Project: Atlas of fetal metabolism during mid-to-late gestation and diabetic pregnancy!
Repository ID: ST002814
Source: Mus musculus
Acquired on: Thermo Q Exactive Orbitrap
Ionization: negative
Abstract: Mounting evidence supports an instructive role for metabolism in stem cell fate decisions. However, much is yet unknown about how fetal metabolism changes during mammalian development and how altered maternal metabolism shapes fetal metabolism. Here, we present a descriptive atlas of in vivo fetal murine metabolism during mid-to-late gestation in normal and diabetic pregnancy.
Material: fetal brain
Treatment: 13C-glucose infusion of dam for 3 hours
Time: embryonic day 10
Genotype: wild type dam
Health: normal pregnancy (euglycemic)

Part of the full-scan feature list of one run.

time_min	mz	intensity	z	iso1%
18.95	205.9044	2.5e4	-	-
18.95	554.7237	2.5e4	-	-
18.95	447.7811	2.4e4	-	-
19.01	116.9441	2.6e5	-	-
19.01	116.9726	2.0e5	-	-
19.01	116.9486	9.4e4	-	-
19.01	160.9243	8.5e4	-	-
19.01	156.9374	8.0e4	-	-
19.01	159.0042	7.0e4	-	-
19.01	198.8715	6.7e4	-	-
19.01	159.9632	6.7e4	-	-
19.01	194.9470	6.5e4	-	-
19.01	536.7000	5.3e4	-	-
19.01	116.9252	5.1e4	-	-
19.01	125.0022	5.0e4	-	-
19.01	236.8181	4.8e4	-	-
19.01	118.9997	4.6e4	-	-
19.01	182.9448	4.5e4	-	-
19.01	680.6445	4.4e4	-	-
19.01	202.9159	4.3e4	-	-
19.01	658.6627	4.3e4	-	-
19.01	476.7237	4.1e4	-	-
19.01	138.9281	3.8e4	-	-
19.01	134.9234	3.7e4	-	-
19.01	560.7049	3.7e4	-	-
19.01	158.9096	3.4e4	-	-
19.01	160.9332	3.1e4	-	-
19.01	138.9499	3.1e4	-	-
19.01	392.7813	2.8e4	-	-
19.01	220.9063	2.6e4	-	-
19.01	141.9526	2.6e4	-	-
19.01	182.9770	2.6e4	-	-
19.01	830.5718	2.5e4	-	-
19.01	198.9211	2.5e4	-	-
19.06	172.9150	8.6e4	-	-
19.06	116.9660	8.4e4	-	-
19.06	72.9747	7.9e4	-	-
19.06	266.0086	5.9e4	-	-
19.06	198.9323	5.6e4	-	-
19.06	160.9527	4.3e4	-	-
19.06	222.0186	3.3e4	-	-
19.06	802.5807	2.7e4	-	-
19.12	160.9681	7.3e4	-	-
19.12	182.9695	6.6e4	-	-
19.23	570.6970	1.9e4	-	-
19.29	780.6005	2.1e4	-	-
19.35	569.6977	1.5e4	-	-
19.40	94.9687	1.4e4	-	-
19.40	118.0070	1.3e4	-	-
19.46	598.6613	3.4e4	-	-
19.46	818.5564	1.9e4	-	-
19.46	509.7281	1.2e4	-	-
19.46	578.6821	1.1e4	-	-
19.52	182.9448	2.7e4	-	-
19.52	696.6184	2.5e4	-	-
19.52	182.9786	2.4e4	-	-
19.52	576.6789	1.9e4	-	-
19.52	698.6170	1.7e4	-	-
19.52	678.6371	1.4e4	-	-
19.52	567.6922	1.1e4	-	-
19.58	512.6811	6.2e4	-	-
19.58	636.6817	4.1e4	-	-
19.58	514.6790	2.8e4	-	-
19.58	612.6367	2.8e4	-	-
19.58	674.6367	2.4e4	-	-
19.58	676.6346	2.1e4	-	-
19.58	734.5731	1.6e4	-	-
19.58	834.5302	1.5e4	-	-
19.58	614.6346	1.4e4	-	-
19.58	720.6632	1.2e4	-	-
19.58	628.6615	1.1e4	-	-
19.58	736.5712	1.1e4	-	-
19.58	598.7253	1.1e4	-	-
19.58	650.5922	1.0e4	-	-
19.58	470.7576	1.0e4	-	-
19.64	182.9550	4.9e4	-	-
19.64	183.0275	2.3e4	-	-
19.64	184.9503	2.2e4	-	-
19.64	72.9751	1.9e4	-	-
19.64	638.6798	1.9e4	-	-
19.64	184.9508	1.8e4	-	-
19.64	125.9578	1.7e4	-	-
19.64	178.9012	1.4e4	-	-
19.64	161.9426	1.3e4	-	-
19.64	712.5924	1.3e4	-	-
19.64	496.7514	1.1e4	-	-
19.69	117.9527	1.8e4	-	-
19.69	396.7930	1.5e4	-	-
19.69	370.8020	1.1e4	-	-
19.75	314.8486	2.9e4	-	-
19.75	340.8272	1.8e4	-	-
19.75	518.7307	1.2e4	-	-
19.75	514.7058	1.2e4	-	-
19.75	403.9198	1.2e4	-	-
19.75	492.7395	1.0e4	-	-
19.81	498.7325	1.7e4	-	-
19.81	256.8939	1.2e4	-	-
19.81	392.7716	1.1e4	-	-
19.87	294.8493	2.3e4	-	-
19.87	376.7965	2.2e4	-	-
19.87	442.7655	1.7e4	-	-
19.87	190.8898	1.6e4	-	-
19.87	272.8357	1.5e4	-	-
19.87	336.8061	1.4e4	-	-
19.87	266.8907	1.4e4	-	-
19.87	303.9642	1.1e4	-	-
19.93	254.8608	4.1e4	-	-
19.93	426.7922	2.0e4	-	-
19.93	365.9640	1.4e4	-	-
19.93	343.9564	1.4e4	-	-
19.93	420.8117	1.3e4	-	-
19.93	338.8422	1.1e4	-	-
19.93	332.8632	1.1e4	-	-
19.93	166.0594	1.0e4	-	-
19.99	182.9899	5.9e4	-	-
19.99	278.8756	4.3e4	1	17
19.99	360.8223	2.8e4	-	-
19.99	320.8315	2.1e4	-	-
19.99	256.8618	2.0e4	-	-
19.99	364.8460	1.7e4	-	-
19.99	482.7583	1.5e4	-	-
19.99	328.8468	1.4e4	-	-
19.99	324.8537	1.2e4	-	-
19.99	246.9021	1.1e4	-	-
19.99	296.8540	1.0e4	-	-
20.04	216.9291	5.5e4	-	-
20.04	366.8413	3.5e4	-	-
20.04	344.8484	2.9e4	-	-
20.04	250.9169	2.4e4	-	-
20.04	192.9138	1.3e4	-	-
20.04	466.7843	1.1e4	-	-
20.10	204.9112	3.0e5	-	-
20.10	210.9241	4.3e4	-	-
20.10	270.8911	4.0e4	-	-
20.10	282.9009	3.1e4	-	-
20.10	222.9086	2.8e4	-	-
20.10	174.9160	2.2e4	-	-
20.10	327.9826	1.9e4	-	-
20.10	432.8123	1.8e4	-	-
20.10	410.8190	1.7e4	-	-
20.10	240.9199	1.4e4	-	-
20.10	196.9300	1.3e4	-	-
20.10	330.8572	1.3e4	-	-
20.10	388.8502	1.2e4	-	-
20.10	306.0008	1.1e4	-	-
20.16	244.9038	1.2e5	-	-
20.16	310.8752	5.8e4	-	-
20.16	123.9444	5.0e4	-	-
20.16	238.8870	4.1e4	-	-
20.16	143.9135	2.9e4	-	-
20.16	105.9339	2.7e4	-	-
20.16	350.8676	2.1e4	-	-
20.16	103.9970	1.4e4	-	-
20.16	287.9905	1.4e4	-	-
20.16	292.8730	1.1e4	-	-
20.16	264.8996	1.0e4	-	-
20.23	240.8879	1.6e4	-	-
20.23	322.8686	1.4e4	-	-
20.23	393.9537	1.2e4	-	-
20.23	310.8833	1.1e4	-	-
20.28	182.9546	5.5e4	-	-
20.28	370.8497	1.6e4	-	-
20.28	392.8313	1.5e4	-	-
20.28	304.8582	1.4e4	-	-
20.28	416.8383	1.1e4	-	-
20.28	352.8385	1.1e4	-	-
20.34	288.8931	2.7e4	-	-
20.40	171.9581	1.2e4	-	-
20.46	140.9760	9.2e4	-	-
20.46	394.8456	1.1e4	-	-
20.64	183.0278	2.7e4	-	-
20.70	200.9553	6.4e4	-	-
20.76	182.9371	5.1e4	-	-
20.76	118.9495	2.0e4	-	-
20.76	184.9336	1.7e4	-	-
20.82	266.9273	2.7e4	-	-
20.82	136.9600	1.3e4	-	-
20.88	162.9583	4.2e4	-	-
20.88	224.9136	2.0e4	-	-
20.93	122.9655	1.9e5	-	-
20.93	120.9703	1.7e5	-	-
20.93	300.9144	1.5e4	-	-
20.99	166.9553	5.6e4	-	-
20.99	294.9093	3.8e4	-	-
21.05	123.9444	2.4e4	-	-
21.05	296.8802	1.6e4	-	-
21.05	315.8831	1.3e4	-	-
21.11	234.9429	3.7e4	-	-
21.11	78.9572	2.0e4	-	-
21.17	182.9858	4.8e4	-	-
21.17	178.9735	2.5e4	-	-
21.17	194.9624	1.7e4	-	-
21.17	260.9218	1.0e4	-	-
21.23	194.9503	1.2e5	-	-
21.23	198.9474	1.3e4	-	-
21.28	176.9399	2.8e4	-	-
21.28	182.9807	1.7e4	-	-
21.28	138.9808	1.3e4	-	-
21.28	342.8701	1.0e4	-	-
21.41	447.9925	1.1e4	-	-
21.46	184.9337	1.9e4	-	-
21.46	192.9175	1.2e4	-	-
21.52	160.9627	2.1e4	-	-
21.52	292.9142	1.6e4	-	-
21.52	352.8913	1.4e4	-	-
21.58	134.9835	6.9e4	-	-
21.58	158.9419	2.6e4	-	-
21.58	276.8993	1.7e4	-	-
21.58	189.9566	1.2e4	-	-
21.64	166.0596	1.4e4	-	-
21.64	124.0383	1.2e4	-	-
21.70	328.8853	1.2e4	-	-
21.76	182.9368	5.7e4	-	-
21.76	251.9452	2.1e4	-	-
21.76	142.9611	1.9e4	-	-
21.76	255.9166	1.4e4	-	-
21.76	94.9816	1.2e4	-	-
21.81	250.9457	2.0e5	-	-
21.81	184.9508	1.9e4	-	-
21.87	208.9517	1.1e4	-	-
21.93	212.9484	2.3e4	-	-
21.93	258.9459	1.6e4	-	-
21.93	75.9928	1.2e4	-	-
21.99	182.9552	5.2e4	-	-
21.99	154.9576	5.2e4	-	-
21.99	182.8964	2.1e4	-	-
21.99	276.9242	1.4e4	-	-
21.99	173.9680	1.3e4	-	-
22.05	168.9590	3.8e4	-	-
22.05	154.9701	3.5e4	-	-
22.05	152.9814	3.2e4	-	-
22.05	288.0682	1.6e4	-	-
22.05	394.8562	1.0e4	-	-
22.10	172.9682	2.2e5	-	-
22.10	254.9291	1.8e4	-	-
22.10	316.8902	1.6e4	-	-
22.10	96.9582	1.1e4	-	-
22.10	272.9146	1.1e4	-	-
22.10	133.0163	1.1e4	-	-
22.10	370.8901	1.1e4	-	-
22.10	268.9183	1.1e4	-	-
22.16	254.9171	1.3e5	-	-
22.16	156.9467	1.0e4	-	-
22.22	234.9306	1.8e4	-	-
22.22	372.8734	1.5e4	-	-
22.22	141.0285	1.1e4	-	-
22.28	192.9738	2.4e4	-	-
22.28	312.9077	1.6e4	-	-
22.34	252.9416	2.6e4	-	-
22.34	232.9475	2.0e4	-	-
22.40	176.9338	4.4e4	-	-
22.40	132.9823	2.4e4	-	-
22.45	164.0446	1.3e4	-	-
22.51	76.9895	1.5e4	-	-
22.57	134.9590	4.2e4	-	-
22.57	256.8888	1.5e4	-	-
22.57	92.0235	1.5e4	-	-
22.57	82.0280	1.4e4	-	-
22.57	300.9024	1.3e4	-	-
22.63	90.9695	2.0e5	-	-
22.63	156.9410	1.8e5	-	-
22.63	140.9635	1.4e5	1	13
22.63	180.9560	1.1e5	1	14
22.63	222.9131	9.6e4	-	-
22.63	74.9920	7.7e4	-	-
22.63	83.0232	5.0e4	-	-
22.63	114.9496	4.6e4	-	-
22.63	136.0495	4.3e4	-	-
22.63	125.0336	3.9e4	-	-
22.63	148.0495	3.5e4	-	-
22.63	268.0692	3.4e4	-	-
22.63	148.9597	3.2e4	-	-
22.63	158.9739	3.1e4	-	-
22.63	122.0339	3.1e4	-	-
22.63	121.0387	3.0e4	-	-
22.63	280.9035	2.7e4	-	-
22.63	134.0339	2.6e4	-	-
22.63	113.0336	2.5e4	-	-
22.63	107.0231	2.4e4	-	-
22.63	188.9524	2.3e4	-	-
22.63	172.9746	2.2e4	-	-
22.63	127.0492	2.1e4	-	-
22.63	114.0177	2.1e4	-	-
22.63	108.0183	2.1e4	-	-
22.63	95.0232	2.0e4	-	-
22.63	110.0340	1.9e4	-	-
22.63	97.0388	1.8e4	-	-
22.63	214.9317	1.8e4	-	-
22.63	238.9466	1.8e4	-	-
22.63	290.0148	1.8e4	-	-
22.63	140.0444	1.7e4	-	-
22.63	152.0443	1.7e4	-	-
22.63	190.9168	1.5e4	-	-
22.63	139.0492	1.3e4	-	-
22.63	138.0288	1.2e4	-	-
22.63	112.9340	1.2e4	-	-
22.63	118.0391	1.1e4	-	-
22.63	240.0204	1.0e4	-	-
22.69	106.0391	1.1e5	-	-
22.69	109.0387	8.0e4	-	-
22.69	246.9279	7.8e4	1	12
22.69	132.0546	2.9e4	-	-
22.69	262.9054	2.4e4	-	-
22.69	328.8756	2.4e4	-	-
22.69	312.8995	2.2e4	-	-
22.69	305.9918	2.0e4	-	-
22.69	166.0597	2.0e4	-	-
22.69	163.0604	2.0e4	-	-
22.69	99.0181	1.7e4	-	-
22.69	124.0496	1.7e4	-	-
22.69	175.0602	1.7e4	-	-
22.69	306.8950	1.5e4	-	-
22.69	150.0650	1.5e4	-	-
22.69	123.0180	1.4e4	-	-
22.69	206.9353	1.2e4	-	-
22.69	152.9691	1.2e4	-	-
22.69	154.0600	1.2e4	-	-
22.69	105.0438	1.1e4	-	-
22.69	120.0547	1.1e4	-	-
22.69	111.0544	1.0e4	-	-
22.69	130.0393	1.0e4	-	-
22.69	189.0759	1.0e4	-	-
22.74	188.9372	1.4e5	-	-
22.74	228.9300	1.0e5	-	-
22.74	206.9477	6.2e4	-	-
22.74	294.9014	2.9e4	-	-
22.74	107.0343	1.8e4	-	-
22.74	334.8930	1.4e4	-	-
22.74	115.0493	1.2e4	-	-
22.80	354.8759	4.8e4	-	-
22.80	117.9267	3.6e4	-	-
22.80	143.9135	3.1e4	-	-
22.80	376.8577	2.7e4	-	-
22.80	312.9121	1.2e4	-	-
22.86	194.9037	2.5e5	-	-
22.86	328.9225	1.6e5	1	14
22.86	339.1971	6.9e4	1	22
22.86	312.0088	5.3e4	-	-
22.86	195.9037	3.2e4	-	-
22.86	414.8419	3.1e4	-	-
22.86	272.8813	2.8e4	-	-
22.86	311.2932	1.7e4	-	-
22.86	316.0423	1.7e4	-	-
22.86	299.2569	1.6e4	-	-
22.86	114.9321	1.4e4	-	-
22.86	192.9093	1.2e4	-	-
22.86	525.9689	1.2e4	-	-
22.86	94.9754	1.1e4	-	-
22.86	156.9530	1.0e4	-	-
22.91	170.9947	2.8e5	1	3
22.91	311.1663	2.5e5	1	20
22.91	325.1817	2.4e5	1	19
22.91	406.8992	1.1e5	1	21
22.91	297.1507	9.8e4	1	20
22.91	314.8837	7.9e4	-	-
22.91	235.1193	7.0e4	1	13
22.91	332.8936	3.3e4	-	-
22.91	292.1898	3.3e4	-	-
22.91	392.8605	3.1e4	-	-
22.91	318.9021	3.1e4	-	-
22.91	207.0099	2.4e4	-	-
22.91	194.9380	2.3e4	-	-
22.91	182.8958	2.3e4	-	-
22.91	221.1526	2.2e4	-	-
22.91	336.8653	2.2e4	-	-
22.91	361.2572	1.8e4	-	-
22.91	276.1947	1.7e4	-	-
22.91	428.8701	1.7e4	-	-
22.91	253.1426	1.5e4	-	-
22.91	499.1455	1.5e4	-	-
22.91	233.9221	1.4e4	-	-
22.91	110.9981	1.3e4	-	-
22.91	257.2376	1.1e4	-	-
22.91	286.0110	1.1e4	-	-
22.91	547.9511	1.1e4	-	-
22.91	388.8888	1.0e4	-	-
22.91	436.8234	1.0e4	-	-
22.97	490.8701	1.1e5	-	-
22.97	154.9452	9.3e4	-	-
22.97	492.8674	9.0e4	-	-
22.97	173.9554	7.2e4	1	13
22.97	488.8732	5.5e4	-	-
22.97	174.9526	4.6e4	-	-
22.97	494.8642	4.1e4	-	-
22.97	226.1790	3.6e4	-	-
22.97	272.0167	3.3e4	-	-
22.97	134.9710	3.3e4	-	-
22.97	208.9326	2.8e4	-	-
22.97	377.9801	2.3e4	-	-
22.97	316.9047	2.2e4	-	-
22.97	430.8682	1.7e4	-	-
22.97	248.1636	1.4e4	-	-
22.97	485.1301	1.4e4	-	-
22.97	310.8998	1.4e4	-	-
22.97	329.2854	1.3e4	-	-
22.97	148.9504	1.3e4	-	-
22.97	210.9296	1.2e4	-	-
23.02	235.1795	9.7e4	1	14
23.02	232.9226	8.0e4	-	-
23.02	189.1295	7.1e4	-	-
